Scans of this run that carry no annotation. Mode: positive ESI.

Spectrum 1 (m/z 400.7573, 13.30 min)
86.0949 294
104.1097 164
146.1144 203
153.0206 220
157.0218 179
169.0354 183
184.0729 999
190.0067 164
199.0255 184
211.0346 213
252.0168 149
255.0718 165
269.9707 201
285.1261 182
312.0234 414
314.0262 278
334.1618 250
335.1632 840
336.1713 192
351.1586 179
353.1838 433
355.1893 307

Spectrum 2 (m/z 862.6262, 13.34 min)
184.0709 392
252.2676 145
253.2633 68
264.2673 844
265.2708 193
282.2814 168
335.1602 66
366.1336 75
464.3505 75
478.3282 70
502.4983 252
503.5045 103
520.5074 999
521.5075 288
522.5146 119
601.5256 130
602.5250 80
603.5303 696
604.5376 503
605.5509 316
844.6022 145
845.6218 72

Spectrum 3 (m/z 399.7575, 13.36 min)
86.1010 109
102.0895 113
123.1189 136
181.0815 129
184.0721 365
226.9353 117
237.0533 124
256.0014 306
269.9785 161
274.0234 123
312.0271 408
313.2006 152
331.2192 124
333.1506 425
335.1646 999
336.1695 621
337.1780 175
348.1978 122
353.1755 161
355.1894 224
356.2007 120
369.2450 130

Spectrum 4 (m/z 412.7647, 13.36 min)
177.9323 86
184.0743 440
206.9433 87
213.9572 142
241.9886 92
255.0701 88
257.1420 99
270.9674 168
275.0588 93
279.1230 103
312.0252 318
312.2932 86
321.2082 86
333.1748 122
335.1651 999
336.1608 162
337.1721 106
339.2226 185
353.1761 98
355.1925 342
356.1974 156
359.1640 123

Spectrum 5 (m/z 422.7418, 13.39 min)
163.0122 547
184.0688 488
199.0054 329
213.0201 312
213.9606 343
264.2686 362
295.1884 341
321.2044 573
330.0393 405
331.2149 488
335.1733 935
337.1831 999
338.1812 519
339.2159 722
343.1911 632
347.1846 343
353.1817 639
354.1799 445
355.1901 961
357.2346 367
359.2418 296
417.3050 308

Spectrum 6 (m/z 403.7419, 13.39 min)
105.1120 50
125.0065 56
163.0170 68
184.0693 186
189.0094 64
205.0531 79
213.9523 103
216.9845 59
264.2672 52
319.1934 210
321.2088 61
325.2141 68
332.2151 57
335.1640 60
337.2049 999
338.2076 101
339.2166 258
343.1964 76
355.1979 127
357.2319 125
359.1634 159
361.2072 97

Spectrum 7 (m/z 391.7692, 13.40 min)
133.9704 147
157.0201 100
184.0804 98
188.9258 95
216.9781 206
244.9478 112
309.1290 103
311.1606 98
319.1949 619
320.1929 145
321.2046 232
322.2276 89
331.2137 251
337.2032 999
338.2081 296
339.2232 513
355.2135 451
356.2148 115
357.2307 139
361.7518 132
379.7534 101
391.7673 138

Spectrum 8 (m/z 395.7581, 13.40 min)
109.0649 94
123.1206 114
151.1624 102
154.9430 179
172.9548 181
190.9667 304
202.9653 95
215.9943 94
320.2046 98
321.2248 185
333.1755 100
335.1641 230
338.2081 144
339.2261 205
343.1935 999
344.1911 101
345.1996 169
361.2018 787
362.2097 102
368.3501 172
369.2023 182
389.2296 152

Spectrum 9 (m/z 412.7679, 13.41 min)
86.0991 130
95.0830 168
121.1009 137
146.9875 116
172.9536 161
181.0230 135
184.0772 199
256.0004 219
312.0292 231
321.2072 326
323.2017 141
334.1533 153
335.1619 999
335.2234 133
336.1718 236
337.2020 184
339.2214 891
355.1886 131
355.2105 143
357.2293 392
359.2473 124
359.2707 150

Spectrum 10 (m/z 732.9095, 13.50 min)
120.0788 97
130.1060 86
159.0906 101
184.0726 918
245.1277 92
337.2790 100
338.2789 278
339.2882 999
340.2891 461
392.2891 310
462.3132 110
588.5389 158
589.5546 433
590.5669 148
591.5610 119
592.5764 168
651.9442 90
722.3301 89
729.3926 85
730.5805 106
730.6350 85
732.9091 923

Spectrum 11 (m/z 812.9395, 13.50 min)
86.0959 35
120.0809 35
168.0712 39
184.0722 999
184.1952 37
185.0756 72
187.1083 33
204.0878 41
226.1196 34
274.0923 95
366.1395 61
625.5242 32
627.5308 75
629.5502 45
630.6146 34
631.5593 39
657.2296 53
712.5590 36
748.6548 34
810.5994 52
810.6444 47
811.4223 39

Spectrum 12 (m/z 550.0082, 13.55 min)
113.9625 190
115.9580 923
131.9747 180
133.9715 999
151.9825 229
158.1331 140
230.1539 138
249.1200 230
250.1517 161
301.1074 165
384.2235 163
394.8048 145
398.4694 171
431.4922 160
441.4821 179
458.2448 195
470.9927 140
505.7109 174
505.8488 167
508.9766 200
526.9936 525
548.4034 149

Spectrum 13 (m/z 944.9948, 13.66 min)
145.0633 247
164.0039 247
227.1713 442
243.1279 251
312.1479 291
348.1853 297
369.1715 285
413.4586 346
443.4283 272
466.0540 331
631.3433 383
698.3296 312
711.9814 266
742.7303 251
750.2976 362
762.9300 278
764.7385 294
778.3026 285
791.1188 266
845.3885 303
942.1539 321
945.0068 999

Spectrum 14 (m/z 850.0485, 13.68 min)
84.0430 88
155.1671 85
207.1622 100
223.0625 89
230.1196 91
353.1435 81
372.2076 80
405.2006 87
520.6698 88
541.2609 80
561.3295 94
599.4988 99
604.3268 90
608.3051 102
652.7314 94
655.3110 85
684.7274 103
699.1617 91
749.6433 120
808.0058 999
809.0023 268
847.4761 81

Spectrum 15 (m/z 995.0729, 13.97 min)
365.9728 69
410.0712 82
417.7505 66
418.0228 77
719.9096 71
731.6750 70
732.7983 55
781.7616 60
797.5723 67
817.7198 61
846.4146 86
870.7015 54
912.8087 59
921.9362 128
922.0134 999
922.2070 70
923.0090 232
924.0688 54
932.7302 87
943.9761 65

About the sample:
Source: Homo sapiens
Acquired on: maXis
Study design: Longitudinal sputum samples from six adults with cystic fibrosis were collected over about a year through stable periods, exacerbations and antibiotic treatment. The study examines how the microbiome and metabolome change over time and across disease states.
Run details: material: sputum; clinical group: cystic fibrosis; extract: ethyl acetate and methanol; method: Bruker maXis Impact II, C18 reversed-phase LC-MS/MS
Dataset: Longitudinal CF Sputum Samples
Repository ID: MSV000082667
